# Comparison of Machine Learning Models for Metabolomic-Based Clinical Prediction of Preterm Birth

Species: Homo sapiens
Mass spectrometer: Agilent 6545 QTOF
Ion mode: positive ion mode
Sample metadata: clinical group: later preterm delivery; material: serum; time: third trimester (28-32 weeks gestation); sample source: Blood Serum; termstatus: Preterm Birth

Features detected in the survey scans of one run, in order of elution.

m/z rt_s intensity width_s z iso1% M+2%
265.140 295 8.9e2 13 - - -
254.138 295 1.2e3 6 - - -
483.288 295 1.1e3 2 - - -
971.370 295 8.7e2 4 1 51 -
217.154 296 3.0e3 4 1 12 -
539.310 296 1.3e3 14 - - -
325.220 296 9.4e2 7 - - -
297.093 296 8.9e2 3 - - -
383.195 296 3.7e3 3 1 21 -
199.094 296 3.2e3 4 1 12 -
486.189 296 1.2e3 3 2 52 -
348.206 296 3.7e3 7 1 22 -
340.177 296 3.5e3 3 2 32 -
657.367 296 1.7e3 3 1 38 -
594.844 296 1.1e3 16 - - -
345.187 297 1.4e3 7 - - -
435.218 297 2.1e3 5 1 19 -
178.086 297 1.4e3 4 - - -
279.180 297 2.6e3 3 1 17 -
140.095 297 2.1e3 3 - - -
183.101 297 2.0e3 4 - - -
169.086 297 1.6e3 4 - - -
136.075 297 9.5e2 4 - - -
191.115 298 2.6e3 3 - - -
109.064 298 1.6e3 4 - - -
649.876 298 1.6e3 16 2 87 -
263.124 298 1.8e3 4 - - -
742.302 299 1.6e3 3 1 36 -
465.265 299 6.0e3 5 1 16 -
213.146 299 1.1e3 3 - - -
460.310 299 9.3e2 4 - - -
817.481 299 9.4e2 15 - - -
179.064 300 5.6e3 3 1 11 -
760.944 300 1.7e3 14 - - -
337.109 300 1.1e3 3 - - -
207.098 300 4.5e3 6 1 15 -
196.094 300 1.5e3 4 - - -
211.131 300 9.4e2 6 - - -
705.411 300 1.8e3 15 2 75 -
231.122 301 2.2e3 4 1 18 -
761.447 301 1.8e3 14 - - -
164.557 301 1.2e3 3 - - -
213.110 301 9.9e2 6 - - -
816.479 301 1.8e3 14 2 84 -
372.224 301 1.2e3 3 - - -
362.189 302 3.5e3 3 2 27 -
175.073 302 1.5e3 4 - - -
701.392 302 1.0e3 3 1 37 -
221.077 302 1.0e3 5 - - -
111.080 302 4.2e3 4 1 9 -
153.091 302 2.1e3 6 - - -
873.015 302 9.1e2 12 2 55 -
279.119 303 1.9e3 5 1 15 -
181.083 303 6.3e3 3 - - -
235.093 303 5.6e3 4 1 11 -
210.110 303 1.4e3 5 - - -
114.091 303 1.4e3 4 - - -
165.091 303 1.3e3 5 - - -
257.099 303 1.3e3 3 - - -
362.231 303 9.9e2 3 - - -
361.182 303 3.9e3 8 - - -
872.012 303 1.4e3 14 - - -
171.101 303 1.1e3 11 - - -
95.085 304 1.1e3 5 - - -
872.514 304 1.8e3 14 - - -
928.048 304 1.4e3 13 2 78 -
199.094 305 3.8e3 4 1 12 -
386.273 305 1.5e3 8 1 22 -
479.244 305 1.2e3 6 - - -
401.176 305 1.1e3 4 - - -
221.114 305 3.7e3 5 1 14 -
272.154 305 3.0e3 5 - - -
149.551 305 1.8e3 3 - - -
201.111 305 1.5e3 3 - - -
188.070 305 9.2e2 3 - - -
244.108 305 9.0e2 4 - - -
257.069 305 8.9e2 4 - - -
177.088 306 2.8e3 4 - - -
263.086 306 1.8e3 3 - - -
927.547 306 1.5e3 14 - - -
359.166 306 1.2e3 6 - - -
124.557 306 3.5e3 6 - - -
509.291 306 3.3e3 5 1 21 -
104.044 306 1.8e3 7 - - -
983.080 306 1.2e3 11 2 129 -
279.083 306 1.3e3 3 - - -
335.137 307 5.8e3 5 1 14 -
212.059 307 2.3e3 6 - - -
389.213 307 1.0e3 7 - - -
189.088 307 6.3e3 3 1 9 -
145.070 307 3.8e3 6 - - -
384.203 307 2.4e3 3 2 37 -
213.145 307 1.0e3 3 - - -
381.725 307 9.7e2 3 2 34 -
252.187 307 9.5e2 6 - - -
287.145 308 4.0e3 12 1 13 -
253.104 308 4.4e3 5 1 11 -
207.062 308 1.1e3 3 - - -
483.292 309 1.1e3 3 1 28 -
167.070 309 9.5e2 4 - - -
682.239 310 1.3e3 3 2 68 -
663.265 310 1.2e3 3 2 69 -
674.256 310 1.0e3 4 2 81 -
247.093 310 1.3e3 7 - - -
157.133 310 3.1e3 3 - - -
269.099 311 3.0e3 4 1 12 -
256.165 311 9.4e2 4 - - -
291.111 312 3.9e3 11 - - -
232.984 312 1.4e3 8 - - -
165.102 312 1.8e3 3 - - -
131.085 312 1.2e3 4 - - -
271.060 312 7.4e3 3 1 12 4
164.104 312 3.8e3 3 - - -
240.120 312 3.4e3 3 - - -
406.215 312 2.8e3 3 2 29 -
224.125 312 2.1e3 3 - - -
187.084 312 1.8e3 3 - - -
553.317 312 1.7e3 5 1 28 -
249.078 312 1.3e3 3 - - -
267.155 313 3.4e3 4 1 17 -
430.299 313 1.6e3 8 1 19 -
188.083 313 9.1e2 3 - - -
295.150 313 2.0e3 16 - - -
210.110 313 9.0e2 4 - - -
405.207 313 3.7e3 8 - - -
249.132 313 1.0e3 3 - - -
135.044 313 9.3e2 4 - - -
167.106 314 2.7e3 3 1 10 -
150.090 314 2.2e3 13 - - -
202.143 314 8.9e2 4 - - -
208.130 314 2.2e3 4 1 18 -
194.117 314 2.2e3 4 1 16 -
173.080 314 1.8e3 4 - - -
217.106 315 7.3e3 3 1 12 -
455.187 315 1.6e3 2 - - -
234.133 315 9.8e2 3 - - -
316.172 315 1.0e3 5 - - -
207.158 315 3.4e3 11 - - -
403.192 315 1.5e3 3 - - -
148.543 315 1.1e3 4 - - -
123.057 316 2.1e3 9 - - -
312.143 316 1.3e3 5 - - -
731.757 316 1.4e3 4 2 74 -
728.748 316 1.3e3 4 2 94 -
283.114 316 2.6e3 5 1 11 -
130.123 316 2.4e3 4 - - -
428.229 316 1.3e3 4 2 40 -
725.743 316 1.2e3 4 2 56 -
386.240 317 9.9e2 4 - - -
321.129 317 3.7e3 7 1 15 -
210.146 318 1.1e3 3 - - -
353.119 318 5.0e3 3 1 15 -
227.089 318 3.4e3 3 1 10 -
329.155 318 1.1e3 8 - - -
383.202 318 1.8e3 4 - - -
261.109 319 6.9e3 3 1 12 -
287.124 319 1.9e3 3 1 29 -
597.343 319 9.2e2 5 - - -
237.109 320 2.9e3 7 - - -
327.140 320 1.5e3 7 - - -
223.093 320 4.5e3 8 - - -
449.234 320 2.8e3 7 - - -
450.241 320 2.2e3 3 - - -
238.141 320 1.1e3 4 - - -
167.106 321 3.1e3 3 1 9 -
186.148 321 1.4e3 4 - - -
231.023 321 1.9e3 3 - - -
265.103 321 1.4e3 7 - - -
474.325 321 1.3e3 6 1 34 -
245.114 322 3.9e3 3 1 12 -
191.067 322 8.7e2 5 - - -
293.135 322 1.7e3 8 - - -
281.135 322 1.7e3 6 - - -
240.193 323 4.4e3 3 1 12 -
275.088 323 1.2e3 7 - - -
189.095 323 9.3e2 10 - - -
208.169 323 8.8e2 3 - - -
215.065 323 2.9e3 10 - - -
209.048 324 1.4e3 11 - - -
447.218 324 1.3e3 4 - - -
153.090 324 1.6e3 12 - - -
472.255 324 1.3e3 3 2 49 -
219.098 324 6.7e3 3 - - -
263.148 324 9.9e2 3 - - -
280.175 324 9.6e2 4 - - -
197.117 325 2.2e3 3 1 11 -
167.038 325 8.7e2 9 - - -
331.171 325 1.7e3 12 - - -
518.351 325 8.7e2 8 - - -
286.200 326 6.1e3 3 1 14 -
197.078 326 4.4e3 3 1 10 -
630.740 326 3.1e3 4 2 70 -
646.709 326 1.0e3 4 2 51 -
359.202 326 9.1e2 9 - - -
213.044 326 9.0e2 4 - - -
619.750 326 7.1e3 3 2 60 -
523.307 326 6.6e3 6 1 21 -
127.538 326 1.1e3 4 - - -
641.731 326 1.0e3 3 2 73 -
219.060 326 1.7e3 4 - - -
649.713 326 1.0e3 4 2 60 -
209.114 327 5.5e3 5 1 12 -
163.133 327 4.6e3 3 1 9 -
107.070 328 9.5e2 3 - - -
223.169 328 8.9e2 4 - - -
493.260 328 1.9e3 7 - - -
241.203 328 1.3e3 3 2 33 -
494.267 328 1.2e3 4 - - -
279.119 328 2.3e3 10 1 21 -
282.205 329 2.4e3 4 - - -
287.145 329 2.1e3 4 1 15 -
312.177 329 1.2e3 3 - - -
191.067 330 3.6e3 4 1 12 -
235.093 330 1.8e3 4 - - -
249.145 330 1.3e3 4 - - -
123.080 330 2.7e3 4 - - -
95.085 330 1.6e3 4 - - -
400.289 330 1.4e3 8 - - -
309.166 330 1.3e3 9 1 29 -
225.043 330 9.9e2 5 - - -
225.109 330 3.8e3 4 1 11 -
291.179 330 3.3e3 3 1 17 -
262.237 330 2.8e3 3 1 15 -
125.541 330 2.4e3 5 - - -
125.096 330 1.8e3 4 - - -
156.062 330 1.1e3 4 - - -
211.094 331 7.4e3 3 1 9 -
227.059 331 6.9e3 4 1 11 -
208.085 331 4.5e3 3 2 19 -
171.101 331 3.2e3 4 1 13 -
415.162 331 3.2e3 3 1 18 -
139.006 331 3.1e3 4 - - -
335.143 331 2.9e3 3 1 15 -
165.067 331 2.5e3 4 2 22 -
259.119 331 2.4e3 3 2 30 -
421.179 331 2.0e3 2 1 19 -
268.085 331 1.9e3 4 - - -
491.244 331 1.3e3 4 - - -
517.230 331 1.1e3 2 - - -
283.049 331 1.1e3 4 - - -
223.130 331 3.0e3 11 - - -
180.033 331 2.2e3 4 - - -
284.056 331 1.5e3 4 - - -
191.115 332 9.7e2 7 - - -
277.101 332 4.5e3 4 - - -
230.098 332 1.6e3 3 2 32 -
309.129 332 1.4e3 10 - - -
465.205 332 1.3e3 3 - - -
271.151 332 4.7e3 19 1 15 -
233.137 332 4.7e3 4 1 14 -
567.333 332 3.8e3 6 1 22 -
156.560 332 3.5e3 3 2 18 -
345.187 332 3.1e3 10 1 16 -
136.046 332 1.4e3 4 - - -
487.249 332 8.9e2 2 - - -
185.012 332 8.7e2 4 - - -
537.286 333 1.3e3 7 - - -
271.086 333 1.1e3 4 - - -
375.197 334 2.1e3 10 - - -
101.059 335 2.2e3 7 - - -
160.991 335 3.0e3 3 - - -
235.153 335 2.6e3 5 1 15 -
202.017 335 1.6e3 3 - - -
305.098 335 1.2e3 10 - - -
206.114 335 1.1e3 4 - - -
538.293 335 8.7e2 4 - - -
159.065 335 1.1e3 3 - - -
197.115 336 2.1e3 5 - - -
208.034 336 1.2e3 4 - - -
231.170 336 1.0e3 4 - - -
331.150 337 2.1e3 3 1 20 -
249.109 337 6.6e3 10 1 11 -
444.315 337 1.8e3 8 1 24 -
285.166 337 2.9e3 3 1 16 -
611.359 337 2.4e3 6 - - -
155.106 337 1.3e3 6 - - -
535.270 337 9.9e2 3 - - -
271.114 338 6.3e3 5 1 10 -
221.078 338 3.1e3 3 - - -
208.130 338 2.2e3 8 - - -
205.083 338 2.1e3 10 - - -
109.101 338 1.9e3 6 1 14 -
126.549 338 1.4e3 5 - - -
216.159 338 1.1e3 3 - - -
211.064 338 9.8e2 5 - - -
173.117 338 6.5e3 3 - - -
238.141 338 4.2e3 3 1 14 -
210.102 338 2.1e3 2 2 21 -
135.554 338 1.9e3 4 - - -
213.110 338 1.9e3 5 - - -
172.028 338 9.9e2 3 - - -
191.128 338 9.2e2 3 - - -
217.081 338 3.7e3 5 1 15 -
131.001 338 3.0e3 4 - - -
177.088 338 2.3e3 7 - - -
186.221 338 1.3e3 4 - - -
99.080 338 1.3e3 3 - - -
275.079 339 2.7e3 4 - - -
167.118 339 4.1e3 4 1 9 -
292.069 339 9.7e2 4 - - -
105.033 339 9.1e2 4 - - -
265.140 339 3.2e3 6 - - -
303.119 339 1.2e3 4 - - -
162.091 339 1.0e3 3 - - -
419.223 340 2.8e3 9 - - -
307.150 340 2.0e3 6 1 17 -
244.262 340 9.0e2 5 - - -
242.247 340 9.0e2 4 - - -
291.119 340 1.6e3 4 1 18 -
581.312 340 9.3e2 7 - - -
299.145 340 3.3e3 4 1 15 -
253.104 340 2.8e3 4 1 17 -
234.111 341 1.6e3 4 - - -
235.130 341 1.5e3 3 - - -
122.096 341 1.0e3 7 - - -
339.185 342 9.7e2 8 2 32 -
311.145 342 4.5e3 5 1 17 -
198.149 342 3.4e3 3 1 14 -
475.206 343 5.2e3 3 1 20 -
488.341 343 1.8e3 8 - - -
224.185 343 1.9e3 3 - - -
207.159 344 7.1e3 3 1 11 -
267.156 344 1.7e3 6 - - -
199.094 344 1.0e3 11 - - -
296.184 344 1.0e3 11 - - -
655.385 344 9.1e2 7 - - -
176.070 344 1.5e3 3 - - -
261.109 344 1.2e3 4 - - -
139.111 345 1.5e3 4 - - -
130.064 345 1.1e3 3 - - -
325.160 345 1.1e3 12 - - -
250.141 345 1.5e3 4 - - -
228.159 345 9.5e2 3 - - -
397.145 346 2.5e3 5 - - -
253.140 346 2.2e3 8 - - -
310.200 346 2.1e3 4 1 23 -
245.174 346 1.6e3 3 - - -
224.125 346 3.7e3 3 1 12 -
463.250 346 2.8e3 7 - - -
241.140 346 2.1e3 10 1 21 -
355.125 347 6.0e3 3 1 17 -
301.118 347 2.3e3 3 1 18 -
98.984 347 5.3e3 3 - - -
155.046 347 1.2e3 3 - - -
361.202 347 8.8e2 7 2 43 -
210.112 347 5.5e3 3 1 10 -
251.088 347 2.3e3 8 - - -
246.094 347 1.5e3 3 - - -
309.226 348 2.3e3 7 - - -
393.178 348 1.3e3 6 1 24 -
273.166 348 8.9e2 5 - - -
227.125 348 1.7e3 8 - - -
309.129 348 2.2e3 4 - - -
238.141 349 4.5e3 3 - - -
174.091 349 1.5e3 6 - - -
532.367 349 1.1e3 8 - - -
421.221 349 1.1e3 3 - - -
301.161 349 2.5e3 11 - - -
327.176 349 2.3e3 5 1 16 -
249.109 349 5.0e3 5 1 12 -
274.140 350 1.4e3 4 - - -
206.115 350 1.3e3 3 - - -
269.099 350 5.6e3 5 1 13 -
287.145 350 3.5e3 10 1 17 -
235.092 351 2.7e3 5 - - -
161.064 351 1.8e3 6 - - -
155.038 351 1.6e3 3 - - -
281.097 351 1.5e3 3 - - -
343.066 351 1.1e3 4 - - -
112.990 351 1.0e3 5 - - -
156.068 351 9.0e2 5 - - -
172.028 351 4.2e3 5 - - -
292.069 351 4.0e3 4 1 11 -
291.119 351 2.3e3 4 - - -
434.158 351 2.2e3 3 1 32 -
136.056 351 1.5e3 5 - - -
405.205 351 1.4e3 3 - - -
218.087 351 1.4e3 3 - - -
202.112 351 1.4e3 3 2 33 -
229.077 351 1.3e3 4 - - -
212.097 351 1.3e3 3 - - -
188.000 351 3.0e3 4 - - -
482.189 351 2.8e3 3 1 18 -
191.128 351 2.2e3 3 - - -
247.085 351 2.1e3 2 - - -
99.080 352 5.6e3 5 1 7 -
237.109 352 2.4e3 8 1 27 -
295.114 352 1.3e3 4 - - -
71.086 352 2.6e3 5 - - -
290.044 352 1.3e3 4 - - -
376.237 352 1.2e3 9 - - -
289.147 352 9.3e2 3 - - -
203.066 352 5.7e3 3 1 10 -
239.088 352 4.4e3 11 - - -
194.088 352 2.2e3 3 2 23 -
507.275 352 2.0e3 9 - - -
351.134 352 1.5e3 3 1 25 -
141.091 352 1.2e3 4 - - -
387.167 352 9.8e2 3 - - -
267.120 353 3.9e3 5 1 14 -
